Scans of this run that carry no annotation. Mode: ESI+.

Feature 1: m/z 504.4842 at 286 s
strong (>30%): 191.219 275.248 336.295 346.034 348.999 379.067 386.255 409.302 477.474 504.479

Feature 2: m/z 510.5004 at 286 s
strong (>30%): 151.119 313.241 341.028 391.326 413.023 425.125 455.252 456.454 508.010 510.502

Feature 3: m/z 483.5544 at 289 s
strong (>30%): 164.997 227.242 337.401 365.043 379.001 412.465 413.462
medium (5-30%): 222.202 288.315 391.357

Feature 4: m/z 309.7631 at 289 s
strong (>30%): 147.149 167.118 174.159 201.034 201.949 243.735 244.228 245.995 268.253 295.057

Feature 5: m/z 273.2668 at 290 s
strong (>30%): 98.033 116.154 197.174 204.215 223.236 230.733 233.231 243.731 244.235 252.743

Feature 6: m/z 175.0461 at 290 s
strong (>30%): 94.940 113.037 115.105 116.109 116.981 139.005 139.040 142.139 157.030 157.118

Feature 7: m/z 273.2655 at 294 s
strong (>30%): 230.735 231.238 243.734 252.742
medium (5-30%): 164.994 172.105 199.016 208.195 223.748 226.007

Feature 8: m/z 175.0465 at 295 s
strong (>30%): 115.101 116.981 131.131 139.009 141.019 157.031 158.030 171.034 175.048
medium (5-30%): 108.127

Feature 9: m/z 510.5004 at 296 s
strong (>30%): 226.133 328.688 371.057 402.177 406.789 406.849 433.402 472.478 473.489 510.498

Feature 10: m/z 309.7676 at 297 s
strong (>30%): 105.118 196.234 205.206 243.732 244.017 244.244 252.740 253.250 282.250 290.740

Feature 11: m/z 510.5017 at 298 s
strong (>30%): 131.125 166.154 204.978 281.735 338.364 339.225 414.773 419.435 487.477 510.504

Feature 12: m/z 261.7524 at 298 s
strong (>30%): 144.058 152.121 197.197 201.007 204.210 223.242 227.021 228.041 245.041 253.032

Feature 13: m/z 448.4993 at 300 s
strong (>30%): 147.178 209.016 209.218 213.251 221.968 241.260 286.941 337.395 351.734 391.783

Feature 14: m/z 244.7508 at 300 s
strong (>30%): 113.037 121.152 134.993 147.177 187.105 192.004 214.237 223.751 226.269 237.240

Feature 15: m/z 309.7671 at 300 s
strong (>30%): 222.752 224.010 229.079 231.032 243.732 244.231 252.020 253.019 253.748 295.047

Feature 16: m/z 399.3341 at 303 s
strong (>30%): 126.131 198.987 207.124 209.166 243.728 292.974 295.239 299.239 321.689 333.189

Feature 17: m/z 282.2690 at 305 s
strong (>30%): 107.129 123.127 183.172 199.231 204.136 216.885 225.215 228.736 232.223 244.763

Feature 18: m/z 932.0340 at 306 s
strong (>30%): 412.467 412.495 430.481 448.499 449.501 466.520 467.525 796.247 845.405
medium (5-30%): 592.008

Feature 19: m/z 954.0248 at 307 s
strong (>30%): 488.509 489.521
medium (5-30%): 250.291 490.529 604.061 735.198 785.717 788.130 789.382 826.477

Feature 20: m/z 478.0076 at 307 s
strong (>30%): 250.300 337.402 339.996 350.253 381.023 385.082 412.466 424.957 429.449 442.872

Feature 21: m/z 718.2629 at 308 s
strong (>30%): 168.177 247.258 467.514 486.010 488.053 597.236 608.580 628.953 685.866 702.549

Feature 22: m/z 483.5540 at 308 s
strong (>30%): 209.228 227.238 319.378 320.385 337.399 412.463 413.468 430.472
medium (5-30%): 225.264 338.397

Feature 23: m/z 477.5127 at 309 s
strong (>30%): 209.229 250.285 311.257 345.361 412.467 413.474 424.453 432.242 433.991 470.482

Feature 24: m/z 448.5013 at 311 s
strong (>30%): 157.166 199.231 209.222 227.242 227.277 319.378 337.399 412.467
medium (5-30%): 158.153 295.364

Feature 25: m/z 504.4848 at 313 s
strong (>30%): 504.482
medium (5-30%): 152.131 250.288 261.305 279.291 289.750 290.238 320.024 414.765 502.682

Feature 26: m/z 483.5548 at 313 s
strong (>30%): 158.147 239.283 285.732 319.381 337.398 412.466 412.508 413.458 429.037 481.567

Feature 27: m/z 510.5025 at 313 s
strong (>30%): 252.741 268.752 340.785 510.501
medium (5-30%): 160.195 192.189 309.094 329.735 346.334 439.052

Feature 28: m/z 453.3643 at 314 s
strong (>30%): 253.253 257.085 257.187 259.138 281.295 301.274 335.989 339.024 377.213 453.367

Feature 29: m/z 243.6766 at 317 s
strong (>30%): 147.125 163.146 183.147 201.034 201.165 206.034 206.143 219.191 227.221 237.201

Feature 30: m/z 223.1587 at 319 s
strong (>30%): 137.146 153.147 177.058 191.083
medium (5-30%): 102.081 135.100 139.026 141.021 183.141 189.100

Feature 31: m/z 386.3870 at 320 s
strong (>30%): 183.123 201.166 219.186 224.994 270.324 283.214 297.321 330.046 342.404 363.367

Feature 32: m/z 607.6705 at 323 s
strong (>30%): 108.017 126.136 287.093 333.331 359.247 438.394 450.068 483.189 497.988 605.456

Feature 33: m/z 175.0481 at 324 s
strong (>30%): 94.056 116.980 117.025 121.114 133.163 137.034 139.011 140.011 156.101 157.025

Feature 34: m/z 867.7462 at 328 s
strong (>30%): 453.359 454.368
medium (5-30%): 283.958 341.679 455.393 659.231 664.388 680.710 769.305 783.326

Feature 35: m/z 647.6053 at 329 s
strong (>30%): 117.106 135.065 163.128 193.137 233.286 272.218 345.242 437.378 438.395
medium (5-30%): 501.446

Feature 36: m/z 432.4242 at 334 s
strong (>30%): 119.135 135.134 191.021 214.100 232.014 239.036 249.253 335.351 359.209 405.337

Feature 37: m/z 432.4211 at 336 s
strong (>30%): 119.136 225.138 275.972 283.972 289.987 313.921 323.324 339.680 429.484 430.475

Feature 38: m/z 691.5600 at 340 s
strong (>30%): 437.379 438.390 527.586 551.263 582.914
medium (5-30%): 277.266 282.347 439.387 547.186 578.353

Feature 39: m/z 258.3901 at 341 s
strong (>30%): 123.076 135.026 147.172 161.113 183.188 194.034 194.159 198.210 199.013 230.234

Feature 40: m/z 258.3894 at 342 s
strong (>30%): 119.125 128.111 136.979 146.159 161.080 164.999 188.214 194.148 197.024 219.024

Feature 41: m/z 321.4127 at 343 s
strong (>30%): 209.239
medium (5-30%): 116.977 137.076 139.127 161.204 196.167 207.993 226.148 268.011 279.222

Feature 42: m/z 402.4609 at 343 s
strong (>30%): 111.128 116.120 136.117 149.121 159.088 197.149 230.231 281.021 286.323 349.985

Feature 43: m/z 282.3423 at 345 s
strong (>30%): 107.130 121.154 176.158 184.184 196.197 210.219 215.974 222.030 225.245 282.340

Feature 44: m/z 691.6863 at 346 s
strong (>30%): 437.379
medium (5-30%): 131.141 137.115 143.169 429.264 438.387 453.355 486.370 648.974 689.638

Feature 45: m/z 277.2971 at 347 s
strong (>30%): 107.131 135.134 136.022 137.101 149.088 153.024 157.078 182.136 199.014 275.314

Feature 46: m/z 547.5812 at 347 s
strong (>30%): 437.382 438.391 545.597 547.584
medium (5-30%): 145.051 218.171 350.004 492.036 503.360 510.328

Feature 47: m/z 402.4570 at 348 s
strong (>30%): 174.150 230.236 286.325
medium (5-30%): 102.098 176.222 209.172 293.295 307.127 339.035 346.364

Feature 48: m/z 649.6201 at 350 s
strong (>30%): 437.383
medium (5-30%): 157.188 163.123 231.132 346.316 385.454 419.484 432.665 438.390 562.027

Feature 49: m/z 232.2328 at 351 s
strong (>30%): 160.142 188.151 203.177
medium (5-30%): 114.042 119.001 119.123 129.002 161.151 174.161 176.182

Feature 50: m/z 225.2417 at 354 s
strong (>30%): 101.992 121.002 127.025 136.992 143.092 156.095 157.045 176.055 192.002 218.118

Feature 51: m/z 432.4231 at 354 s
strong (>30%): 119.137 135.135
medium (5-30%): 107.131 109.147 122.065 165.148 244.309 269.117 350.011 392.480

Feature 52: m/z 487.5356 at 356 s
strong (>30%): 233.289 487.534
medium (5-30%): 119.139 134.127 283.278 302.987 315.256 315.988 407.307 445.469

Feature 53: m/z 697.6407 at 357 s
strong (>30%): 206.209 268.334 282.307 371.034 373.396 398.116 437.377 438.394 440.400 697.637

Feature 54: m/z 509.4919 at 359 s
strong (>30%): 509.494
medium (5-30%): 119.133 155.077 203.071 233.182 368.332 369.383 378.281 402.764 454.488

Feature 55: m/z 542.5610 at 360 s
strong (>30%): 184.152
medium (5-30%): 63.991 126.140 185.154 285.354 366.055 371.180 396.018 397.009 437.382

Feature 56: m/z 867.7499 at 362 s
strong (>30%): 453.363
medium (5-30%): 454.366 455.365 456.363
weak (<5%): 437.381 456.392

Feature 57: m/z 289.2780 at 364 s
strong (>30%): 99.023 105.081 111.033 119.131 153.056 153.161 155.010 178.999 219.006 249.288

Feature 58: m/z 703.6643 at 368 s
strong (>30%): 437.383 438.387
medium (5-30%): 141.130 189.232 221.212 264.280 439.399 442.185 617.545 701.686

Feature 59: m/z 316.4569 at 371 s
strong (>30%): 106.129 116.126 125.052 147.147 199.217 205.220 247.017
medium (5-30%): 135.155 158.952 173.026

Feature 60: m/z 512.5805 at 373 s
strong (>30%): 151.148 175.226 177.203 251.243 290.282 301.011 321.375 329.750 460.217 512.582

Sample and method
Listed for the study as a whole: Acropora, Porites
Mass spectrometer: maXis
This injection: method: maXis qTOF positive mode; extract: 70% methanol; material: coral or algae tissue disc; setting: Vostok island; transect sample: E
Title: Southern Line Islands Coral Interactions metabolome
